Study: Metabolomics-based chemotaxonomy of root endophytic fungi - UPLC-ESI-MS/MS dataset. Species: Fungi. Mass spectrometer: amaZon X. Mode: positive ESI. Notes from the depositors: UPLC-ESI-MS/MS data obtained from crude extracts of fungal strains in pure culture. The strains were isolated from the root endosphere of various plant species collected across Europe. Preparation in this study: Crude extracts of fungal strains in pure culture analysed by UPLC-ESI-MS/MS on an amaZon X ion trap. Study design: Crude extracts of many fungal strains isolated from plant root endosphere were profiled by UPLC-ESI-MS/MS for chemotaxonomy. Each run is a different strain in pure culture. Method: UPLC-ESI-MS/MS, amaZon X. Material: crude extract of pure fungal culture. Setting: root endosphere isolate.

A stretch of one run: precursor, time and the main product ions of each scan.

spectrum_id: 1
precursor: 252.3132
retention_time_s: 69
mzs: [116.039, 120.991, 160.067, 164.085, 178.080, 202.991, 204.024, 206.123, 206.949, 221.041, 223.904, 229.989, 232.085, 233.081, 234.024, 235.008, 235.228, 235.964]
intensities: [15, 4, 4, 20, 36, 3, 6, 100, 10, 4, 8, 4, 21, 29, 6, 8, 3, 7]

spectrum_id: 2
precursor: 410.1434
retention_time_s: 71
mzs: [134.107, 162.065, 163.071, 190.056, 263.991, 283.179, 284.178, 289.127, 334.068, 335.072, 336.119, 374.138, 378.273, 390.081, 390.993, 391.401, 393.256, 397.978]
intensities: [7, 20, 5, 81, 5, 100, 27, 20, 5, 6, 5, 4, 4, 4, 9, 6, 5, 4]

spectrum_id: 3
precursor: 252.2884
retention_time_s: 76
mzs: [116.060, 160.010, 164.041, 174.998, 178.038, 188.077, 190.022, 192.098, 204.105, 206.034, 206.196, 206.906, 209.219, 223.910, 232.067, 232.981, 234.131, 234.984]
intensities: [6, 8, 16, 5, 20, 7, 7, 5, 5, 100, 9, 10, 5, 5, 36, 18, 9, 6]

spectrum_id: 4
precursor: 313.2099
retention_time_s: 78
mzs: [109.094, 123.082, 221.184, 225.148, 236.084, 249.002, 252.824, 253.990, 257.210, 265.075, 268.074, 270.922, 283.807, 293.064, 293.963, 295.126, 297.140, 309.775]
intensities: [20, 36, 26, 29, 18, 34, 27, 48, 100, 20, 18, 18, 29, 40, 31, 20, 32, 24]

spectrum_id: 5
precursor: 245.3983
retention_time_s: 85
mzs: [116.116, 120.121, 123.029, 125.022, 144.102, 147.146, 161.038, 185.082, 199.053, 200.086, 207.209, 209.218, 213.931, 216.207, 217.040, 224.740, 227.035, 228.856]
intensities: [9, 100, 10, 9, 20, 8, 19, 24, 11, 9, 21, 22, 16, 13, 53, 9, 34, 28]

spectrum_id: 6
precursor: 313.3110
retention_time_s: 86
mzs: [109.086, 111.125, 123.110, 131.097, 133.076, 149.084, 161.053, 225.954, 240.242, 249.085, 253.963, 269.066, 280.158, 281.245, 294.742, 295.031, 295.258, 295.929]
intensities: [83, 47, 48, 28, 43, 32, 38, 41, 27, 41, 100, 42, 30, 27, 45, 38, 68, 27]

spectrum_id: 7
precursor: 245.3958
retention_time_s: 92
mzs: [120.027, 121.065, 131.116, 137.083, 161.207, 172.920, 180.835, 183.928, 186.209, 189.116, 197.178, 203.116, 203.993, 217.077, 228.835, 230.051, 230.772, 236.116]
intensities: [100, 42, 25, 27, 36, 34, 22, 37, 21, 71, 32, 35, 45, 63, 26, 24, 26, 52]

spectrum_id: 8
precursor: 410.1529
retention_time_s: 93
mzs: [134.088, 162.066, 190.066, 190.975, 253.070, 283.169, 284.110, 287.084, 288.960, 289.205, 290.042, 336.111, 350.179, 381.112, 382.379, 391.216, 392.103, 393.153]
intensities: [6, 21, 44, 9, 6, 100, 22, 12, 10, 6, 7, 7, 6, 8, 5, 8, 7, 5]

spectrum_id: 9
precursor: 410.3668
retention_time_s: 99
mzs: [162.088, 163.085, 190.040, 190.971, 243.141, 270.117, 283.167, 284.149, 288.951, 336.156, 343.210, 365.159, 383.221, 385.686, 387.713, 390.942, 391.228, 392.917]
intensities: [38, 6, 90, 7, 5, 5, 100, 33, 29, 11, 6, 5, 6, 5, 11, 8, 7, 6]

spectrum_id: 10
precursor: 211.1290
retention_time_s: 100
mzs: [111.145, 119.116, 133.115, 138.116, 146.989, 149.178, 150.991, 169.022, 174.991, 178.927, 181.183, 183.990, 191.112, 191.933, 192.175, 192.866, 193.140, 195.803]
intensities: [10, 41, 44, 34, 25, 31, 20, 22, 46, 13, 55, 51, 74, 100, 64, 55, 74, 16]

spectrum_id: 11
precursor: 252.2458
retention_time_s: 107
mzs: [116.103, 149.095, 157.022, 157.922, 160.049, 164.058, 174.971, 178.038, 187.951, 192.022, 206.091, 207.058, 208.946, 223.927, 228.837, 232.086, 233.020, 235.890]
intensities: [10, 4, 3, 4, 4, 26, 4, 10, 3, 6, 100, 4, 7, 4, 4, 31, 11, 4]

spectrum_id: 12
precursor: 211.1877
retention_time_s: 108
mzs: [109.084, 121.084, 124.959, 132.901, 150.834, 153.074, 161.959, 162.928, 168.958, 173.209, 175.139, 191.109, 191.924, 193.073, 194.016, 194.866, 207.838, 209.000]
intensities: [9, 9, 9, 8, 12, 9, 8, 18, 5, 16, 9, 100, 73, 25, 19, 13, 35, 13]

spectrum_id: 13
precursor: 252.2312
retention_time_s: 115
mzs: [116.124, 116.965, 157.987, 160.060, 164.033, 171.054, 178.109, 193.915, 205.013, 206.062, 206.907, 216.894, 223.865, 225.015, 232.084, 233.074, 233.840, 234.040]
intensities: [7, 5, 5, 7, 44, 9, 14, 6, 8, 100, 12, 7, 13, 5, 52, 43, 5, 9]

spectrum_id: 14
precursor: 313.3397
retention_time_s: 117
mzs: [103.084, 105.116, 109.145, 137.141, 229.053, 239.056, 248.967, 253.928, 255.236, 257.165, 270.067, 271.053, 277.928, 285.272, 294.062, 295.118, 296.705, 297.123]
intensities: [18, 18, 26, 21, 23, 20, 23, 100, 22, 16, 18, 31, 23, 17, 31, 19, 17, 27]

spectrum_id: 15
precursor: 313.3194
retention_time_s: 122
mzs: [109.124, 127.114, 137.086, 164.901, 210.053, 221.232, 238.980, 239.999, 248.896, 255.116, 257.232, 273.042, 294.038, 294.215, 294.866, 295.342, 296.128, 299.077]
intensities: [69, 67, 58, 60, 87, 50, 100, 42, 91, 40, 45, 54, 52, 47, 44, 78, 47, 42]

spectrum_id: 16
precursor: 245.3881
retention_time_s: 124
mzs: [119.053, 120.054, 121.073, 161.014, 171.116, 172.843, 176.053, 187.053, 189.053, 201.211, 202.892, 207.047, 217.066, 221.866, 225.045, 225.885, 226.953, 230.897]
intensities: [9, 52, 18, 10, 10, 11, 8, 18, 12, 10, 8, 16, 100, 17, 20, 19, 14, 12]

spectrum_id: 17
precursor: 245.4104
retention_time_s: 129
mzs: [120.108, 131.054, 144.143, 171.053, 173.031, 183.022, 199.057, 200.139, 201.106, 205.772, 211.990, 216.022, 217.087, 226.969, 227.936, 228.138, 229.066, 235.928]
intensities: [100, 34, 31, 16, 45, 27, 32, 26, 30, 18, 24, 29, 83, 31, 29, 35, 27, 20]

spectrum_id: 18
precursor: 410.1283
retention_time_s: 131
mzs: [133.996, 151.153, 162.059, 190.058, 228.022, 262.897, 281.229, 283.156, 284.147, 289.101, 321.048, 325.866, 334.142, 336.146, 349.111, 364.015, 386.921, 391.188]
intensities: [5, 5, 23, 79, 5, 5, 5, 100, 18, 17, 5, 5, 8, 6, 5, 7, 6, 5]

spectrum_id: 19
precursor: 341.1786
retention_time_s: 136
mzs: [109.070, 111.130, 121.081, 147.040, 223.965, 239.085, 249.120, 267.247, 277.111, 287.991, 300.898, 304.177, 307.096, 313.929, 321.254, 322.127, 322.972, 324.923]
intensities: [28, 18, 19, 20, 16, 22, 14, 16, 15, 14, 22, 24, 41, 15, 27, 100, 29, 29]

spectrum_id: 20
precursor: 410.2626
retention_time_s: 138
mzs: [134.068, 162.043, 190.025, 190.974, 283.134, 284.168, 288.893, 289.123, 321.032, 333.367, 334.045, 336.138, 336.899, 346.972, 365.052, 381.189, 389.149, 390.668]
intensities: [11, 33, 55, 9, 100, 11, 20, 19, 8, 7, 9, 13, 6, 8, 15, 7, 7, 9]

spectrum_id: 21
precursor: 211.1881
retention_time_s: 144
mzs: [109.947, 125.928, 133.051, 135.085, 138.116, 147.151, 149.178, 154.935, 162.991, 165.037, 178.960, 183.231, 191.023, 191.966, 192.234, 193.036, 193.970, 195.865]
intensities: [9, 14, 8, 10, 21, 7, 32, 12, 11, 36, 27, 34, 100, 84, 8, 31, 22, 6]

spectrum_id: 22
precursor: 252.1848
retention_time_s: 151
mzs: [116.124, 118.041, 157.979, 161.201, 164.029, 178.056, 191.045, 192.962, 206.131, 206.960, 209.135, 223.967, 228.072, 232.141, 233.023, 233.979, 234.993, 236.027]
intensities: [8, 12, 14, 7, 42, 28, 10, 10, 100, 15, 10, 8, 8, 55, 15, 16, 8, 8]

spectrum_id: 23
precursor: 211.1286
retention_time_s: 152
mzs: [107.147, 113.022, 123.071, 126.116, 127.116, 133.059, 149.021, 151.083, 163.090, 175.025, 181.084, 183.125, 190.923, 191.987, 193.112, 194.061, 194.958, 201.803]
intensities: [25, 14, 23, 26, 15, 12, 12, 40, 11, 40, 17, 32, 35, 100, 78, 21, 16, 21]

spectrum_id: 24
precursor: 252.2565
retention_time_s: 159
mzs: [116.120, 139.066, 148.074, 160.082, 164.037, 175.086, 178.063, 190.203, 196.210, 206.058, 207.001, 209.834, 224.040, 232.075, 232.248, 233.071, 233.957, 236.006]
intensities: [10, 4, 4, 5, 31, 5, 19, 4, 5, 100, 16, 3, 15, 32, 5, 12, 10, 6]

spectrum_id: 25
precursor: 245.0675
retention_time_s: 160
mzs: [120.102, 130.116, 135.086, 144.111, 164.084, 175.887, 186.016, 198.097, 199.116, 201.072, 202.854, 203.803, 215.047, 217.091, 224.786, 225.097, 227.104, 228.989]
intensities: [100, 14, 29, 14, 21, 15, 16, 14, 13, 15, 16, 17, 63, 36, 22, 66, 16, 51]

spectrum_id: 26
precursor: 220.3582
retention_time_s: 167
mzs: [121.084, 131.116, 135.022, 144.960, 147.085, 148.954, 157.021, 159.991, 161.087, 178.184, 183.022, 189.870, 192.238, 195.928, 199.897, 200.215, 201.069, 202.084]
intensities: [6, 38, 7, 10, 14, 3, 7, 9, 91, 18, 11, 18, 4, 12, 7, 13, 13, 100]

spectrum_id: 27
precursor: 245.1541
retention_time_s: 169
mzs: [110.115, 113.085, 120.103, 121.064, 133.084, 144.084, 161.147, 183.029, 202.989, 203.872, 214.990, 215.991, 217.013, 217.236, 225.142, 227.134, 228.959, 234.865]
intensities: [18, 13, 100, 13, 13, 9, 11, 14, 31, 12, 14, 17, 58, 18, 10, 13, 14, 13]

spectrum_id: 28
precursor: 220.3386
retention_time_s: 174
mzs: [100.947, 103.116, 123.116, 157.053, 161.131, 176.925, 189.866, 191.146, 202.064, 202.835, 203.180, 203.989, 204.864]
intensities: [5, 15, 39, 24, 100, 18, 12, 17, 56, 13, 13, 11, 14]

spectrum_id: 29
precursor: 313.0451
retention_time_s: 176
mzs: [123.109, 198.990, 237.044, 237.288, 238.167, 239.233, 248.989, 252.956, 253.944, 257.141, 277.022, 282.006, 282.990, 284.273, 293.097, 293.911, 295.016, 295.994]
intensities: [18, 22, 15, 22, 24, 26, 15, 33, 26, 33, 17, 25, 34, 20, 64, 32, 100, 15]

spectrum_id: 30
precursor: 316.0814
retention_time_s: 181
mzs: [123.121, 131.147, 189.108, 214.082, 226.815, 251.097, 253.927, 265.334, 269.243, 269.779, 270.005, 279.055, 279.897, 287.710, 296.162, 297.084, 298.091, 299.043]
intensities: [30, 30, 43, 46, 32, 63, 32, 63, 33, 31, 37, 38, 54, 35, 42, 78, 55, 100]

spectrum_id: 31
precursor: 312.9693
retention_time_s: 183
mzs: [123.085, 125.026, 223.000, 234.961, 248.981, 253.007, 253.943, 258.321, 276.898, 279.134, 281.059, 281.981, 282.994, 284.990, 287.805, 294.107, 295.117, 311.029]
intensities: [28, 32, 23, 33, 36, 70, 29, 28, 23, 87, 73, 42, 38, 31, 24, 55, 100, 32]

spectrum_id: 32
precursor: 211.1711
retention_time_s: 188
mzs: [109.075, 112.054, 139.021, 149.116, 151.021, 153.016, 154.897, 163.172, 168.053, 175.209, 177.061, 177.214, 181.038, 191.030, 191.991, 192.184, 193.112, 194.114]
intensities: [6, 5, 5, 15, 14, 39, 20, 41, 18, 35, 11, 11, 40, 63, 23, 23, 100, 22]

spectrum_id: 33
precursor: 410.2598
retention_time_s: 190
mzs: [134.136, 162.079, 190.035, 230.241, 283.119, 284.164, 289.084, 312.212, 336.240, 375.214, 382.222, 386.707, 387.974, 390.791, 391.016, 392.931, 394.034, 400.961]
intensities: [11, 16, 51, 8, 100, 9, 29, 15, 8, 7, 8, 9, 8, 10, 10, 11, 10, 8]

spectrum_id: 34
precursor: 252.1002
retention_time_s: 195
mzs: [116.104, 121.084, 157.978, 159.993, 164.074, 165.036, 178.061, 188.042, 194.048, 206.048, 206.922, 215.079, 216.079, 225.955, 232.004, 233.026, 233.926, 234.164]
intensities: [14, 7, 10, 12, 30, 6, 12, 6, 6, 100, 12, 13, 9, 7, 31, 78, 13, 13]

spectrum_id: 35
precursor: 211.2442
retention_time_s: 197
mzs: [109.051, 121.144, 133.019, 138.178, 150.178, 155.096, 163.959, 167.209, 167.928, 169.042, 174.959, 181.147, 187.859, 191.152, 191.855, 192.156, 193.028, 193.245]
intensities: [48, 77, 34, 75, 36, 74, 23, 71, 29, 32, 25, 26, 37, 100, 60, 25, 50, 53]

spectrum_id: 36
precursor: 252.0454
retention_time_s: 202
mzs: [116.071, 118.053, 158.014, 160.105, 164.008, 167.092, 176.015, 178.047, 191.047, 206.097, 206.865, 223.110, 224.011, 232.063, 233.053, 233.238, 234.013, 249.819]
intensities: [11, 6, 6, 7, 28, 8, 8, 40, 5, 100, 16, 7, 5, 49, 27, 13, 4, 6]

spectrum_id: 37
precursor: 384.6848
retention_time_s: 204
mzs: [206.974, 244.115, 249.902, 258.977, 279.897, 281.961, 307.997, 323.962, 340.057, 341.109, 355.059, 356.017, 365.069, 365.879, 366.089, 366.989, 372.866, 374.107]
intensities: [33, 58, 24, 36, 26, 50, 36, 25, 47, 67, 100, 33, 24, 28, 72, 73, 31, 43]

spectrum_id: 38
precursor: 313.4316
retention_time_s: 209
mzs: [131.084, 226.866, 232.928, 236.115, 236.932, 243.095, 248.995, 252.117, 253.100, 253.826, 267.126, 269.158, 271.970, 292.772, 295.069, 297.143, 300.178, 310.965]
intensities: [23, 24, 21, 20, 21, 39, 26, 23, 27, 18, 32, 21, 25, 21, 100, 22, 21, 22]

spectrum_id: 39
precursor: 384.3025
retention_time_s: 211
mzs: [233.060, 244.154, 251.048, 251.989, 259.055, 338.124, 338.721, 341.667, 353.049, 355.001, 365.009, 366.040, 366.928, 367.268, 368.076, 372.815, 374.105, 377.116]
intensities: [31, 94, 100, 29, 55, 33, 26, 58, 38, 43, 44, 73, 28, 67, 34, 57, 61, 47]

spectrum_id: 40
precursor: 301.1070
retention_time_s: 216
mzs: [186.918, 273.085, 280.806, 281.051, 282.086, 283.044, 284.018, 299.275]
intensities: [5, 3, 2, 4, 10, 100, 13, 2]

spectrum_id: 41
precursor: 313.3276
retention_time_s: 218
mzs: [111.022, 123.068, 149.109, 162.178, 170.929, 194.993, 234.143, 236.066, 238.916, 253.996, 257.283, 293.271, 294.989, 296.008, 296.946, 298.928, 301.801, 311.684]
intensities: [13, 14, 9, 11, 14, 10, 23, 13, 15, 22, 15, 12, 100, 18, 15, 10, 23, 11]

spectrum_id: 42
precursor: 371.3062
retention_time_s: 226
mzs: [131.037, 133.092, 177.100, 178.099, 266.145, 270.117, 277.949, 283.104, 307.175, 308.871, 327.097, 347.721, 350.123, 352.117, 353.129, 354.079, 354.978, 356.046]
intensities: [15, 100, 66, 16, 14, 20, 15, 37, 20, 14, 41, 24, 17, 52, 20, 36, 76, 19]

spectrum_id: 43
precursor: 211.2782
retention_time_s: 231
mzs: [121.116, 133.067, 139.178, 149.053, 150.022, 150.980, 163.026, 164.928, 165.990, 179.084, 180.929, 183.184, 191.053, 191.853, 192.125, 192.982, 193.147, 201.928]
intensities: [23, 45, 19, 37, 33, 23, 21, 15, 13, 15, 33, 73, 85, 60, 16, 100, 45, 16]

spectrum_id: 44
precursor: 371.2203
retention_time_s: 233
mzs: [133.105, 177.067, 183.960, 310.087, 311.041, 323.812, 327.207, 328.021, 329.006, 335.007, 342.054, 351.319, 352.005, 353.198, 354.045, 355.042, 355.891, 368.865]
intensities: [34, 26, 17, 19, 25, 22, 100, 31, 19, 41, 19, 33, 32, 69, 47, 55, 22, 22]

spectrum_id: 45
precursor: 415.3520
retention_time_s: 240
mzs: [131.102, 133.108, 161.140, 177.070, 178.078, 179.118, 221.120, 282.153, 283.138, 285.180, 309.047, 327.155, 353.918, 370.055, 371.186, 396.101, 397.044, 398.117]
intensities: [9, 100, 7, 61, 9, 8, 44, 8, 15, 8, 22, 40, 7, 24, 34, 23, 13, 18]

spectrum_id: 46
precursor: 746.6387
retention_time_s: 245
mzs: [488.169, 489.198, 523.991, 640.011, 656.978, 682.299, 683.284, 684.381, 691.303, 698.575, 698.763, 700.835, 702.000, 705.742, 726.742, 727.821, 728.916, 729.267]
intensities: [5, 4, 5, 5, 7, 100, 54, 11, 4, 6, 5, 6, 6, 5, 5, 8, 5, 5]

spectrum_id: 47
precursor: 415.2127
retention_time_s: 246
mzs: [133.104, 177.023, 268.047, 325.071, 326.128, 352.761, 359.799, 369.123, 370.202, 371.145, 378.922, 395.113, 396.148, 397.091, 398.076, 398.711, 399.201, 407.185]
intensities: [93, 40, 25, 25, 30, 25, 32, 33, 26, 32, 32, 27, 30, 100, 73, 30, 54, 32]

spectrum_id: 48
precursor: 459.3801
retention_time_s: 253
mzs: [133.138, 177.004, 221.064, 283.179, 308.806, 371.075, 372.922, 381.934, 403.281, 413.982, 415.148, 430.182, 431.106, 438.212, 438.667, 440.040, 441.242, 443.076]
intensities: [72, 100, 40, 37, 20, 64, 36, 25, 27, 22, 58, 33, 35, 26, 22, 50, 37, 33]

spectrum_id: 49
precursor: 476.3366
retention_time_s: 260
mzs: [352.152, 371.098, 412.107, 412.931, 414.102, 415.268, 415.953, 416.969, 418.047, 430.053, 442.027, 446.985, 450.113, 456.920, 458.023, 459.215, 460.189, 461.048]
intensities: [5, 5, 6, 9, 8, 5, 5, 7, 5, 10, 5, 4, 5, 5, 14, 100, 25, 6]

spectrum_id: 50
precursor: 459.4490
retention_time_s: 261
mzs: [177.092, 223.156, 251.094, 348.047, 392.059, 395.086, 397.989, 415.194, 427.103, 428.087, 430.092, 431.491, 433.293, 440.045, 441.092, 442.065, 443.198, 451.941]
intensities: [38, 31, 100, 35, 26, 33, 34, 57, 34, 26, 25, 26, 26, 50, 63, 73, 70, 26]

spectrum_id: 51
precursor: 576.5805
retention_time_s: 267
mzs: [178.147, 183.111, 211.111, 212.088, 223.231, 251.118, 252.114, 326.178, 327.176, 330.195, 348.202, 392.176, 433.304, 439.265, 440.171, 461.216, 462.262, 558.263]
intensities: [5, 22, 45, 4, 7, 52, 7, 100, 12, 4, 3, 8, 9, 16, 5, 91, 21, 4]

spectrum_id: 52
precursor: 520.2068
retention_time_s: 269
mzs: [249.147, 283.016, 430.874, 431.463, 439.460, 457.099, 459.111, 473.189, 474.983, 475.998, 483.194, 485.263, 486.144, 500.985, 501.153, 502.146, 503.215, 504.201]
intensities: [4, 6, 5, 5, 5, 5, 5, 5, 6, 5, 5, 5, 5, 5, 5, 12, 100, 26]

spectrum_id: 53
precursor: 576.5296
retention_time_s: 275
mzs: [178.118, 183.122, 211.147, 223.161, 242.057, 251.121, 252.084, 326.140, 327.284, 349.204, 433.311, 439.229, 443.115, 461.245, 462.245, 557.865, 558.322, 559.384]
intensities: [4, 19, 39, 9, 5, 54, 8, 100, 6, 4, 5, 9, 5, 88, 15, 5, 5, 4]

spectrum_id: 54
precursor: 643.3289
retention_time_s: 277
mzs: [413.009, 447.220, 485.060, 510.027, 536.942, 575.366, 579.939, 581.927, 595.842, 596.887, 601.235, 606.089, 606.948, 610.966, 614.974, 623.968, 625.070, 634.131]
intensities: [41, 90, 40, 49, 40, 41, 62, 47, 53, 64, 57, 47, 44, 39, 41, 100, 73, 44]

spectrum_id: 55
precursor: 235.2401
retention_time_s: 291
mzs: [107.111, 111.142, 135.159, 140.946, 159.120, 161.196, 165.021, 170.909, 175.011, 177.095, 189.197, 191.053, 191.884, 199.128, 205.103, 215.097, 216.084, 217.064]
intensities: [8, 9, 9, 12, 10, 7, 11, 10, 9, 64, 8, 100, 8, 6, 13, 23, 11, 36]

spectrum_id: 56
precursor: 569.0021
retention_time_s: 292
mzs: [230.023, 454.747, 468.010, 470.979, 497.929, 498.976, 501.129, 505.199, 507.176, 511.070, 521.254, 524.224, 545.158, 550.095, 550.968, 551.157, 552.138, 558.667]
intensities: [100, 31, 17, 18, 23, 17, 32, 19, 18, 24, 17, 31, 18, 23, 22, 17, 16, 29]

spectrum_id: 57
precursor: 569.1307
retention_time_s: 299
mzs: [230.121, 231.038, 329.143, 506.055, 507.096, 522.002, 523.777, 532.163, 534.042, 545.236, 549.004, 549.206, 549.977, 550.327, 550.929, 551.249, 551.978, 552.996]
intensities: [69, 23, 26, 18, 14, 18, 23, 21, 33, 36, 19, 15, 100, 16, 79, 24, 31, 27]

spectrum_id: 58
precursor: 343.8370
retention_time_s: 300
mzs: [229.097, 256.038, 283.157, 296.067, 296.990, 298.027, 299.082, 300.921, 307.166, 311.001, 314.913, 315.271, 324.007, 324.987, 325.190, 326.121, 327.132, 331.398]
intensities: [39, 31, 33, 21, 36, 37, 27, 28, 26, 23, 23, 20, 100, 88, 54, 68, 56, 21]

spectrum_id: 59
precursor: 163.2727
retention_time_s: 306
mzs: [107.111, 116.896, 117.087, 119.115, 135.052, 144.933, 145.131]
intensities: [53, 2, 5, 3, 100, 3, 14]

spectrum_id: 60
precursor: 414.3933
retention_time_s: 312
mzs: [248.993, 250.972, 252.043, 293.137, 339.048, 343.149, 350.039, 371.096, 371.982, 383.974, 384.961, 387.168, 395.054, 396.022, 396.973, 398.116, 399.228, 404.985]
intensities: [3, 100, 14, 3, 3, 3, 3, 11, 4, 12, 3, 3, 12, 14, 6, 5, 3, 3]

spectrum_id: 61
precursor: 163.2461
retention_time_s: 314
mzs: [117.053, 120.966, 122.076, 133.178, 135.053, 143.115, 145.057, 145.925]
intensities: [5, 15, 5, 6, 100, 20, 14, 6]

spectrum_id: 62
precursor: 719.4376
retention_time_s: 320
mzs: [371.140, 372.106, 575.059, 701.088, 702.106]
intensities: [100, 12, 5, 11, 4]

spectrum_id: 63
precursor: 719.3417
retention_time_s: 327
mzs: [371.085, 371.277, 412.148, 543.163, 574.410, 631.944, 655.171, 656.823, 658.029, 682.956, 687.037, 699.247, 699.716, 700.294, 701.024, 701.212, 702.124, 703.050]
intensities: [100, 47, 36, 32, 41, 36, 31, 33, 36, 36, 36, 38, 32, 66, 67, 48, 54, 61]

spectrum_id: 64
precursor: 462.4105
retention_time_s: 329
mzs: [246.050, 318.103, 386.100, 392.251, 400.049, 402.088, 404.012, 417.091, 425.024, 425.789, 426.079, 427.156, 432.048, 443.134, 444.089, 445.134, 446.050, 448.312]
intensities: [16, 16, 15, 13, 16, 16, 33, 19, 21, 15, 22, 15, 13, 100, 97, 62, 46, 18]

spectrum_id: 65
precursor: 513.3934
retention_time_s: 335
mzs: [199.165, 245.103, 246.162, 344.202, 355.111, 373.113, 374.139, 414.172, 415.194, 427.178, 468.250, 476.071, 478.199, 494.026, 494.254, 495.083, 496.084, 497.148]
intensities: [10, 100, 15, 7, 9, 41, 10, 27, 7, 7, 8, 9, 9, 14, 11, 20, 15, 8]

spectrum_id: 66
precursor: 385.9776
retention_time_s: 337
mzs: [230.128, 244.080, 245.115, 261.101, 322.089, 323.137, 324.122, 325.093, 338.056, 340.146, 348.111, 350.095, 351.098, 356.157, 366.128, 367.111, 368.096, 369.069]
intensities: [3, 5, 3, 6, 6, 4, 4, 3, 9, 5, 5, 20, 3, 3, 19, 8, 100, 12]

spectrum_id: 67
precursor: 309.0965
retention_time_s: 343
mzs: [135.037, 174.984, 233.061, 245.032, 247.172, 263.087, 265.007, 265.987, 270.007, 273.112, 275.077, 281.060, 282.030, 289.122, 290.174, 291.079, 292.104, 292.967]
intensities: [8, 13, 12, 8, 10, 34, 8, 7, 7, 19, 14, 100, 11, 58, 27, 26, 17, 7]

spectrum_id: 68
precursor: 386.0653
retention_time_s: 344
mzs: [241.107, 277.010, 299.028, 302.083, 322.125, 324.046, 325.090, 338.169, 340.081, 341.042, 342.158, 350.089, 352.096, 353.168, 366.107, 367.097, 368.132, 369.102]
intensities: [11, 13, 11, 10, 17, 14, 25, 35, 21, 16, 11, 44, 12, 13, 54, 60, 100, 23]

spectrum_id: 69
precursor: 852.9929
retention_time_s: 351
mzs: [398.335, 399.280, 560.411, 706.412, 707.395, 708.411]
intensities: [18, 4, 3, 100, 42, 11]

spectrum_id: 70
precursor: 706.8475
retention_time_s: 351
mzs: [380.331, 398.316, 399.297, 560.334, 561.367, 562.313]
intensities: [4, 58, 15, 100, 47, 8]

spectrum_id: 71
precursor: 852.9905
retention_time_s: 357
mzs: [380.337, 398.365, 399.345, 560.328, 561.354, 706.472, 707.388, 708.369]
intensities: [2, 20, 5, 3, 3, 100, 47, 8]

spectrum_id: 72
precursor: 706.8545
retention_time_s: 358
mzs: [253.247, 366.315, 380.292, 398.323, 399.335, 400.277, 455.679, 486.990, 560.338, 561.325, 562.234, 687.190]
intensities: [2, 2, 5, 48, 14, 2, 3, 2, 100, 33, 4, 2]

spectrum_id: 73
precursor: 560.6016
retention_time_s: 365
mzs: [380.340, 398.303, 399.347, 400.149, 435.137, 446.923, 449.118, 514.142, 515.110, 516.034, 516.981, 529.053, 541.082, 541.267, 542.041, 542.322, 543.217, 544.090]
intensities: [15, 100, 33, 18, 18, 20, 16, 22, 18, 20, 15, 15, 66, 23, 71, 26, 34, 52]

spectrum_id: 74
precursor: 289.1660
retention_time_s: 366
mzs: [219.058, 229.035, 243.076, 246.047, 247.022, 248.018, 261.013, 271.008, 273.986]
intensities: [5, 6, 3, 2, 100, 7, 10, 24, 12]
